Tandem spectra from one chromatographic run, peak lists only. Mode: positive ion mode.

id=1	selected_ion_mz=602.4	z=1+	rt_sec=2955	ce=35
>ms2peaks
586.4|100
585.5|47
511.5|31
568.4|20
512.5|20
222.1|17
395.3|14
494.5|13
223.2|10
221.1|10
493.4|10
510.5|9
394.3|7
567.4|6
396.4|6
377.3|5
224.3|5
287.3|5
492.8|5
550.5|4
303.2|4
302.3|4
423.4|4
289.3|3
208.2|3
207.2|3
392.3|3
393.3|3
$$$$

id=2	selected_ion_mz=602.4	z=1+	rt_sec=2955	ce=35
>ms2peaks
585.5|100
584.5|37
511.4|25
510.2|23
222.2|21
221.1|14
567.5|12
502.8|12
493.4|11
394.3|10
395.3|7
223.2|7
492.6|5
302.3|5
543.3|5
291.3|5
209.3|4
288.1|4
376.4|4
455.5|4
391.1|4
224.2|4
393.4|3
529.5|3
547.4|3
392.6|3
287.2|3
421.5|3
$$$$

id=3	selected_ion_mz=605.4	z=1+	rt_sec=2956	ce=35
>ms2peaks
587.4|100
586.6|67
512.5|34
513.5|17
223.2|16
222.1|16
569.4|13
511.4|13
494.4|12
395.4|10
396.3|10
495.4|10
221.2|7
224.2|6
394.3|5
568.3|5
288.2|5
510.4|5
303.3|4
302.3|4
545.3|4
378.3|4
379.3|4
349.1|4
406.5|4
530.4|4
304.4|3
377.4|3
$$$$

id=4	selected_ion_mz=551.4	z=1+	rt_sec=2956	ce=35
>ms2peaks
533.5|100
495.4|27
429.4|25
411.3|15
345.4|14
453.3|12
359.4|11
459.5|11
223.2|11
175.2|10
209.3|10
265.2|9
397.4|9
477.3|9
171.1|9
363.3|8
305.3|8
283.3|7
185.2|7
211.3|7
239.3|7
373.3|7
279.4|7
197.3|7
237.2|7
427.5|7
439.4|6
187.2|6
$$$$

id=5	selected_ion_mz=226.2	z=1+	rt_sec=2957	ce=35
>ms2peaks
170.1|100
226.2|54
134.1|51
149.1|11
171.1|11
92.0|6
211.2|4
135.1|4
148.2|4
208.2|2
131.1|1
209.1|1
93.1|1
150.0|1
210.3|1
212.2|1
185.1|1
$$$$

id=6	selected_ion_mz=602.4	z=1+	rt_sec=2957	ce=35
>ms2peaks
586.4|100
585.6|35
511.4|22
512.4|16
222.2|15
223.2|12
494.4|12
568.5|11
395.4|10
493.4|9
221.2|9
510.4|7
423.3|6
394.3|6
396.4|6
291.3|5
393.4|5
287.3|4
366.2|4
224.2|4
288.5|4
207.1|3
289.4|3
210.4|3
422.3|3
424.4|3
209.3|3
402.6|3
$$$$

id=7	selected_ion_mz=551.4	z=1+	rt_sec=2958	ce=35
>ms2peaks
533.4|100
429.3|27
345.4|24
495.3|23
411.3|16
175.2|15
265.2|14
459.2|11
267.2|10
357.4|10
277.2|10
223.3|9
307.2|9
443.4|9
397.3|9
359.3|9
349.4|9
209.1|9
321.3|8
211.1|8
295.2|8
467.4|8
399.3|8
281.3|8
197.1|8
283.0|8
289.4|7
403.4|7
$$$$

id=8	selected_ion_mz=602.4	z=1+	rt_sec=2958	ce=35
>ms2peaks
585.4|100
584.6|28
511.3|26
222.2|22
567.5|18
510.4|18
493.4|12
221.1|12
223.3|10
394.3|9
503.5|9
395.4|8
422.5|6
393.3|6
543.4|6
509.5|5
301.2|5
502.7|5
287.2|5
492.4|5
404.5|4
302.3|4
288.2|4
209.1|4
291.2|4
377.3|4
204.4|3
366.4|3
$$$$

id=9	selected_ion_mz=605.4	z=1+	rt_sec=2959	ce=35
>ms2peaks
587.4|100
586.4|32
513.3|20
512.4|18
569.4|13
222.1|11
494.4|11
223.2|10
511.5|9
495.5|9
396.3|8
395.4|7
568.5|7
221.3|5
224.2|5
394.3|5
303.3|4
397.4|4
428.4|4
301.3|3
313.3|3
210.1|3
493.2|3
302.3|3
304.3|3
287.4|3
377.4|3
349.3|3
$$$$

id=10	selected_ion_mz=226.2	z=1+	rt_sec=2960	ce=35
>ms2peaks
170.1|100
134.1|51
226.2|48
171.2|12
149.1|9
211.1|6
92.0|5
135.1|5
148.2|4
131.2|1
212.2|1
150.2|1
209.2|1
$$$$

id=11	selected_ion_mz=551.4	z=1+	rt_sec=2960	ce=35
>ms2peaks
533.5|100
429.4|24
495.4|23
532.8|21
345.2|18
209.1|17
411.4|17
397.2|16
265.3|14
459.5|14
359.3|13
399.4|13
175.3|12
283.3|12
275.2|12
321.4|12
267.2|11
223.2|11
277.3|11
427.4|11
467.5|10
237.2|10
349.2|10
453.4|10
211.2|10
317.3|9
413.3|9
415.5|8
$$$$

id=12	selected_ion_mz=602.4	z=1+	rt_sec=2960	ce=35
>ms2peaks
586.4|100
585.4|44
512.5|22
511.3|20
222.2|17
221.1|13
395.4|12
493.6|10
394.3|10
568.5|10
494.4|10
510.4|8
393.1|8
223.3|6
224.2|6
396.4|5
209.2|5
567.5|5
302.2|5
291.4|5
288.3|4
492.6|4
423.4|4
303.3|3
301.4|3
437.4|3
211.2|3
287.2|3
$$$$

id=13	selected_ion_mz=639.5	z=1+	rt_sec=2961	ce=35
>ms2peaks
621.4|100
547.4|45
529.5|14
565.4|13
337.3|9
335.4|9
287.2|6
285.3|6
555.4|5
603.4|5
269.3|5
361.3|5
583.4|4
501.3|4
569.4|4
267.3|4
359.2|4
541.5|3
363.4|3
395.4|3
447.4|3
515.4|3
487.5|3
527.3|3
473.4|3
421.4|3
463.5|3
461.5|3
$$$$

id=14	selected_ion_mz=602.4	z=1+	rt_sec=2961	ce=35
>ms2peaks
585.4|100
584.7|42
511.4|25
222.2|22
510.3|20
567.5|17
221.1|16
394.3|14
502.8|11
492.5|11
395.4|10
223.2|9
509.3|8
393.3|7
493.5|7
503.5|7
291.3|7
301.3|6
547.4|6
303.3|6
377.2|5
549.5|5
302.3|5
422.4|4
224.2|4
529.3|4
287.3|4
376.5|4
$$$$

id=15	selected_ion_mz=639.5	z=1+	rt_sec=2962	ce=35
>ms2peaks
621.5|100
547.5|46
529.4|15
565.5|13
335.3|12
337.3|8
555.4|6
287.3|6
285.3|5
527.4|5
603.6|5
569.4|4
473.4|4
269.4|4
359.3|4
361.5|4
475.4|4
363.4|4
381.4|3
267.3|3
541.5|3
339.4|3
583.4|3
543.5|3
419.5|3
611.4|3
451.3|3
471.5|3
$$$$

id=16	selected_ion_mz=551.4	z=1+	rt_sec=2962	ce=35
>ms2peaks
533.4|100
429.4|29
495.5|21
345.3|20
411.4|18
359.4|18
459.4|16
175.2|12
397.4|12
209.2|12
321.2|11
467.2|11
333.3|10
223.2|10
331.4|10
211.1|10
225.3|9
183.0|9
283.3|9
265.2|9
201.2|8
197.2|8
477.5|8
307.2|8
235.2|8
251.2|8
319.3|8
415.4|8
$$$$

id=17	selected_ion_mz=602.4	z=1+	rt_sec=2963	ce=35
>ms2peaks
586.4|100
585.5|28
512.5|26
511.3|18
222.2|16
568.5|12
223.2|11
395.3|10
493.5|10
221.1|9
494.5|8
302.3|5
396.4|4
393.6|4
209.2|4
379.9|4
394.5|4
376.3|4
378.3|4
510.2|3
291.2|3
211.1|3
224.2|3
303.2|3
288.4|3
289.4|3
422.4|3
377.2|3
$$$$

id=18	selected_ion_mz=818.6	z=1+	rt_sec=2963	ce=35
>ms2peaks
639.4|100
335.3|36
801.1|22
783.3|21
758.5|19
800.3|18
621.5|15
677.6|15
343.6|13
782.5|12
361.3|10
591.3|10
676.9|8
547.7|8
772.4|8
684.5|7
337.4|6
799.0|6
523.3|5
759.3|5
551.3|5
508.0|5
553.5|5
658.0|5
509.4|5
342.8|4
760.7|4
641.4|4
$$$$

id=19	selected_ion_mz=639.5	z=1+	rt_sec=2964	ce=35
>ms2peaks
621.4|100
547.6|50
565.5|18
529.5|14
335.4|10
337.3|9
287.3|7
603.5|6
555.5|6
285.2|5
359.4|4
267.3|4
361.4|4
501.5|4
363.4|4
515.4|4
447.4|4
463.4|4
527.4|4
269.2|4
487.4|3
569.4|3
461.4|3
583.6|3
611.5|3
421.3|3
541.4|3
473.4|3
$$$$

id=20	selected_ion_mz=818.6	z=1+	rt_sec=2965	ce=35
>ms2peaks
639.5|100
335.3|38
800.4|30
677.4|24
783.4|20
621.5|19
343.4|16
801.4|15
635.6|10
732.1|9
337.4|9
786.1|9
764.6|8
529.4|8
759.8|6
747.3|6
344.4|6
591.6|6
799.6|5
477.4|5
373.3|5
361.3|5
428.6|5
659.4|5
541.3|5
736.7|4
787.8|4
737.3|4
$$$$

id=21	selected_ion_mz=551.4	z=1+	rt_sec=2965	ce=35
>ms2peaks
533.3|100
429.3|28
495.4|20
345.3|16
411.4|13
359.4|13
175.2|12
291.2|11
477.4|10
237.3|10
481.3|9
265.2|9
399.5|9
209.2|9
385.3|8
337.3|8
333.2|8
289.2|8
235.2|8
397.4|8
279.3|7
277.3|7
317.2|7
239.1|7
283.2|7
357.4|7
221.2|7
275.2|7
$$$$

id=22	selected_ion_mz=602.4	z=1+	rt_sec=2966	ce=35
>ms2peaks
586.4|100
585.6|56
512.4|34
222.2|24
511.4|19
395.4|14
493.5|13
221.0|12
223.3|11
510.6|10
568.6|10
494.5|9
567.8|9
394.2|9
492.4|6
504.0|6
302.3|6
224.2|6
422.3|6
303.3|6
288.4|5
210.3|5
379.5|5
393.3|5
529.4|5
530.4|5
423.4|5
329.5|4
$$$$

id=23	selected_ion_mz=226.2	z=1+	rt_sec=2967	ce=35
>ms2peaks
170.1|100
226.2|55
134.1|48
171.1|12
149.1|11
92.1|6
211.2|5
148.1|5
135.1|4
209.1|2
93.1|2
120.0|1
143.2|1
107.3|1
$$$$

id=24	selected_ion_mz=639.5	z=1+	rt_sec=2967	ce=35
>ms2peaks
621.4|100
547.5|44
529.4|15
565.4|14
335.3|11
337.3|8
555.4|6
603.5|6
287.4|6
285.4|6
501.4|5
569.4|4
359.3|4
473.5|4
267.3|4
381.4|4
361.4|4
269.3|3
593.3|3
283.3|3
475.4|3
339.3|3
363.3|3
447.4|3
583.5|3
541.6|3
515.4|3
461.5|3
$$$$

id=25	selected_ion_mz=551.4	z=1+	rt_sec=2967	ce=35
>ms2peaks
533.4|100
495.4|37
429.3|32
411.3|24
359.4|16
345.4|16
397.4|14
175.2|14
265.2|13
415.3|12
453.4|11
451.4|11
283.1|11
223.3|10
477.4|10
209.2|10
319.2|10
459.6|10
279.4|9
357.4|9
413.3|9
277.3|9
197.3|9
317.4|9
303.3|8
171.2|8
491.3|8
349.4|8
$$$$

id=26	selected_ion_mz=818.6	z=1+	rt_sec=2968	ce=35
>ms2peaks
639.5|100
800.6|57
335.3|53
621.4|33
732.5|29
677.5|21
799.7|21
337.5|19
343.3|17
547.6|13
523.6|10
651.3|10
344.3|9
591.4|9
589.2|9
702.7|7
361.6|7
477.5|6
281.4|6
782.9|6
765.5|6
782.0|6
594.4|6
240.1|6
519.6|6
674.3|5
769.8|5
360.8|5
$$$$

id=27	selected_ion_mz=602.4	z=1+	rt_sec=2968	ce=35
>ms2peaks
586.4|100
512.4|28
585.5|28
511.4|19
568.4|14
222.2|13
494.4|10
395.3|10
221.3|9
223.1|8
510.5|6
493.4|6
396.3|6
291.2|5
394.4|5
302.2|5
437.5|4
309.2|4
377.4|4
393.3|3
303.3|3
423.4|3
301.3|3
567.5|3
210.3|3
224.3|3
548.4|3
503.5|3
$$$$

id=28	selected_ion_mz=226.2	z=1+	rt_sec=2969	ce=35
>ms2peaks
170.1|100
134.1|52
226.2|50
171.1|15
149.2|13
211.1|7
92.1|6
148.2|5
135.1|4
209.1|3
207.2|2
183.1|1
185.0|1
150.2|1
208.0|1
165.1|1
131.2|1
$$$$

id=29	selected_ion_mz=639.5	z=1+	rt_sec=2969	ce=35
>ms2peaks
621.4|100
547.4|48
529.5|16
565.4|14
335.4|10
287.2|7
337.4|7
285.4|6
603.6|6
555.4|5
583.5|5
359.3|4
361.5|4
541.5|4
267.2|4
269.4|4
569.5|4
501.4|4
515.3|4
611.6|3
527.4|3
463.4|3
363.4|3
461.5|3
487.4|3
489.4|3
395.4|3
473.5|3
$$$$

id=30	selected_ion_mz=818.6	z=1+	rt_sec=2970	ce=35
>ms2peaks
639.5|100
677.5|32
800.6|26
335.3|24
621.6|20
337.3|15
782.1|13
495.5|9
732.5|9
676.2|9
783.4|8
659.6|8
537.4|8
361.2|8
799.1|6
497.2|6
344.3|6
475.3|6
502.1|5
801.6|5
285.2|5
487.9|4
607.0|4
508.3|4
583.7|4
514.5|4
449.4|4
461.4|4
$$$$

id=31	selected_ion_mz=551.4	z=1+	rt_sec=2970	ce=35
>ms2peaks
533.5|100
429.3|32
495.5|27
345.5|20
411.5|15
175.1|15
283.3|12
223.3|11
453.4|11
459.4|11
359.4|10
209.2|10
265.3|10
357.3|10
397.3|10
331.3|10
467.3|9
289.3|9
201.3|9
183.1|9
319.2|9
239.2|9
457.5|9
197.0|8
281.2|8
213.2|8
439.4|8
481.3|8
$$$$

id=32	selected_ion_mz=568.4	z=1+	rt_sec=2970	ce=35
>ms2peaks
476.3|100
338.2|21
550.5|12
549.6|4
430.4|4
415.3|4
458.3|4
197.2|3
429.4|3
239.2|3
323.3|3
175.2|2
209.1|2
273.2|2
283.3|2
225.2|2
185.0|2
362.2|2
263.2|2
221.2|2
428.4|2
401.1|2
235.2|2
375.2|2
211.3|2
272.2|2
223.3|2
187.3|2
$$$$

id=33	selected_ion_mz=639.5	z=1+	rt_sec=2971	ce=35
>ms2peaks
621.5|100
547.5|44
622.5|33
548.5|16
335.5|15
565.4|14
337.4|12
529.5|11
285.3|8
566.5|8
287.3|7
359.4|6
620.5|6
361.4|6
603.5|5
555.4|4
365.2|4
381.4|4
269.3|4
475.4|4
423.3|4
447.2|4
185.1|3
530.4|3
513.4|3
267.2|3
431.3|3
363.4|3
$$$$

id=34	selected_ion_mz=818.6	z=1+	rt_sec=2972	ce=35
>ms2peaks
639.6|100
335.3|34
800.5|31
783.3|20
343.4|15
782.3|14
621.4|14
732.4|14
799.5|12
677.6|11
337.4|11
547.4|9
638.9|7
676.9|7
529.6|6
641.2|4
465.5|4
718.4|4
269.4|4
333.1|4
363.5|4
357.5|4
682.6|3
787.7|3
749.5|3
759.4|3
344.6|3
502.4|3
$$$$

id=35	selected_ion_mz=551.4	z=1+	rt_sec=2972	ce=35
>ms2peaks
533.4|100
495.5|26
411.4|21
429.5|20
223.2|15
345.3|14
209.1|14
175.2|12
397.3|12
197.1|11
265.3|10
361.3|10
459.4|10
457.4|9
267.2|9
303.2|9
211.2|9
347.3|9
359.4|9
253.3|8
187.1|8
453.4|8
398.4|8
213.2|8
357.4|8
289.3|8
337.4|8
415.5|8
$$$$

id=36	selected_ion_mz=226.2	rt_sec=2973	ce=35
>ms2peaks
170.1|100
134.1|46
226.2|33
149.2|13
211.1|7
92.0|5
148.1|4
208.1|2
93.1|1
$$$$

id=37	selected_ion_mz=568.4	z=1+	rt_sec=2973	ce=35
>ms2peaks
476.3|100
338.1|25
550.5|14
549.6|5
429.4|4
430.3|4
185.2|3
458.3|3
223.3|3
209.1|3
323.3|3
173.3|3
305.0|2
373.3|2
197.2|2
239.2|2
235.1|2
415.5|2
553.5|2
199.2|2
221.2|2
362.3|2
187.3|2
225.2|2
277.2|2
171.2|2
213.3|2
261.2|2
$$$$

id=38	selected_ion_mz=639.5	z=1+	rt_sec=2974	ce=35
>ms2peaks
621.4|100
547.5|37
622.5|29
529.4|13
548.5|13
565.4|12
335.3|12
337.3|9
287.3|9
285.2|8
566.4|6
555.4|6
267.2|5
603.6|5
359.3|4
530.5|4
339.4|4
185.1|4
361.4|4
381.4|4
527.5|3
497.5|3
461.3|3
447.3|3
457.5|3
487.4|3
515.5|3
475.5|3
$$$$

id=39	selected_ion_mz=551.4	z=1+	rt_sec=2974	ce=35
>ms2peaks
533.6|100
429.2|37
495.4|32
532.9|29
411.4|25
477.3|22
359.3|20
345.4|18
209.2|17
399.4|16
459.4|15
197.2|15
223.3|15
375.4|14
175.3|14
333.4|13
213.1|13
397.3|13
265.3|13
283.3|13
253.3|12
239.2|12
349.4|12
331.2|12
451.5|11
453.3|11
185.2|11
261.2|11
$$$$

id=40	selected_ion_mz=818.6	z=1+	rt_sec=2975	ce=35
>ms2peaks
639.4|100
800.5|58
335.4|32
343.4|28
782.8|24
732.5|24
677.4|22
801.4|16
783.5|14
782.1|12
808.7|11
799.4|9
508.0|9
640.0|8
313.4|8
704.0|8
591.4|8
676.4|8
287.2|8
360.8|7
621.6|7
446.5|7
359.2|6
507.4|6
363.3|6
283.4|6
553.2|5
569.6|5
$$$$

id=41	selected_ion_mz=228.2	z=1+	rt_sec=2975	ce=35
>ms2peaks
88.0|100
102.1|75
103.1|41
89.1|36
116.1|30
117.1|25
74.0|16
130.1|15
131.2|12
145.1|10
159.1|9
173.3|9
71.0|8
187.2|8
158.2|6
144.1|6
83.1|6
72.1|6
86.0|5
85.1|5
98.1|5
75.1|5
101.2|4
95.1|4
172.2|4
96.2|4
100.1|4
69.1|4
$$$$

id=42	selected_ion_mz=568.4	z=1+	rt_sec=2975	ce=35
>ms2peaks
476.3|100
338.3|21
550.5|11
415.5|4
549.7|4
430.4|4
197.2|4
458.3|4
535.4|3
429.4|3
184.9|3
373.3|3
261.2|3
209.3|3
323.3|3
283.3|2
265.3|2
183.1|2
175.3|2
375.3|2
337.6|2
235.2|2
221.2|2
187.2|2
362.4|2
237.4|2
361.8|2
493.5|2
$$$$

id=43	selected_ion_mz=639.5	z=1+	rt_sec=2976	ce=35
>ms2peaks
621.4|100
547.5|37
622.5|29
548.5|17
565.4|14
335.3|14
529.5|12
337.3|9
555.5|7
287.3|7
603.6|7
285.3|6
269.3|6
583.4|5
267.2|5
359.2|5
530.5|5
569.5|4
566.4|4
447.5|4
461.4|4
361.3|4
417.4|4
515.6|4
619.9|3
463.4|3
527.4|3
593.4|3
$$$$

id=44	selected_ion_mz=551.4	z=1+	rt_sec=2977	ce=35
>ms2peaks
533.4|100
495.4|27
429.3|25
411.3|24
459.4|17
359.3|14
345.2|14
285.3|12
283.1|12
197.3|11
265.3|11
399.4|11
175.3|11
363.4|10
477.5|10
171.2|10
209.2|10
467.3|9
211.2|9
397.4|9
237.2|9
223.3|8
267.3|8
255.2|8
201.3|8
337.3|8
403.4|8
183.2|8
$$$$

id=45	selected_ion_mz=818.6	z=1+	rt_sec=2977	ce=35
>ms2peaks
639.5|100
335.3|41
800.2|37
621.4|26
732.1|17
677.4|16
787.1|15
800.8|14
343.4|14
783.4|13
547.4|11
782.5|10
529.2|8
801.5|7
552.5|7
747.6|7
522.5|6
660.8|6
255.2|6
553.4|6
565.5|6
591.1|6
426.9|5
478.2|4
676.6|4
508.5|4
675.9|4
370.7|4
$$$$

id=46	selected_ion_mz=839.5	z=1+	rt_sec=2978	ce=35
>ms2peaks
821.4|100
820.3|68
534.4|6
544.6|6
535.5|5
526.3|4
553.4|4
545.5|4
527.6|3
561.5|3
779.1|2
697.4|2
552.3|2
637.5|2
677.5|2
717.3|2
511.8|2
785.6|1
803.6|1
780.4|1
698.4|1
393.4|1
656.7|1
709.7|1
801.4|1
695.6|1
311.5|1
$$$$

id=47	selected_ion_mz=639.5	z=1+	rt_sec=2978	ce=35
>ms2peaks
621.4|100
547.5|41
622.5|36
548.5|15
335.4|13
529.5|13
565.4|11
337.3|9
285.4|9
603.4|7
287.2|6
359.3|6
555.5|5
361.3|5
501.4|5
395.5|5
566.4|4
363.3|4
513.5|4
515.3|4
463.4|4
475.3|4
530.5|4
473.4|4
283.2|4
269.3|3
527.4|3
541.5|3
$$$$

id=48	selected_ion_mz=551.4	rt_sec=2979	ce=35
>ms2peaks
533.4|100
429.5|41
495.4|30
345.3|22
459.4|19
411.2|18
175.2|17
359.4|16
283.3|15
197.2|14
265.3|14
477.4|13
275.1|12
333.4|12
397.3|12
347.2|12
532.8|12
173.3|11
453.5|11
223.2|11
363.3|10
375.3|10
253.3|10
225.2|10
321.3|9
171.0|9
289.3|9
467.4|9
$$$$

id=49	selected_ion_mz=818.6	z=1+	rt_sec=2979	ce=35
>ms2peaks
639.6|100
335.3|34
800.6|32
782.6|25
621.6|21
783.4|20
800.0|18
337.3|10
547.5|10
677.1|8
638.8|8
507.4|7
343.5|7
565.5|6
525.4|6
529.5|6
758.6|5
420.1|5
540.1|5
344.4|5
618.4|5
737.0|5
445.5|5
333.2|4
569.8|4
524.6|4
591.5|4
493.6|4
$$$$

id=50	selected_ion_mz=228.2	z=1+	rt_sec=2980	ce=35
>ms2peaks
102.0|100
88.0|95
103.2|54
89.1|48
116.0|44
117.1|35
130.3|19
74.0|16
173.2|14
159.2|13
131.2|12
86.0|11
145.1|10
144.3|10
187.2|9
71.0|9
100.0|9
211.3|7
158.3|7
87.4|7
85.1|6
75.1|5
81.1|5
98.1|5
97.0|4
84.1|4
101.0|4
72.0|4
$$$$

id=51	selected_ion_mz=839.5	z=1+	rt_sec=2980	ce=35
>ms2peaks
821.4|100
820.4|72
527.4|7
534.2|7
545.4|6
544.5|6
526.4|5
535.4|5
780.6|4
637.5|3
656.5|3
395.3|2
552.3|2
806.5|2
277.1|2
746.8|2
543.8|2
779.4|2
351.1|2
697.6|1
399.2|1
792.5|1
807.5|1
756.9|1
553.5|1
685.3|1
795.0|1
$$$$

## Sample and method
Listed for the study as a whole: Physcomitrium patens, blank sample
Acquired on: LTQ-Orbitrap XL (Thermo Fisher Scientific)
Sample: tissue: gametophore; strain: Gransden; organism: Physcomitrium patens; treatment: 15N treatment
Dataset: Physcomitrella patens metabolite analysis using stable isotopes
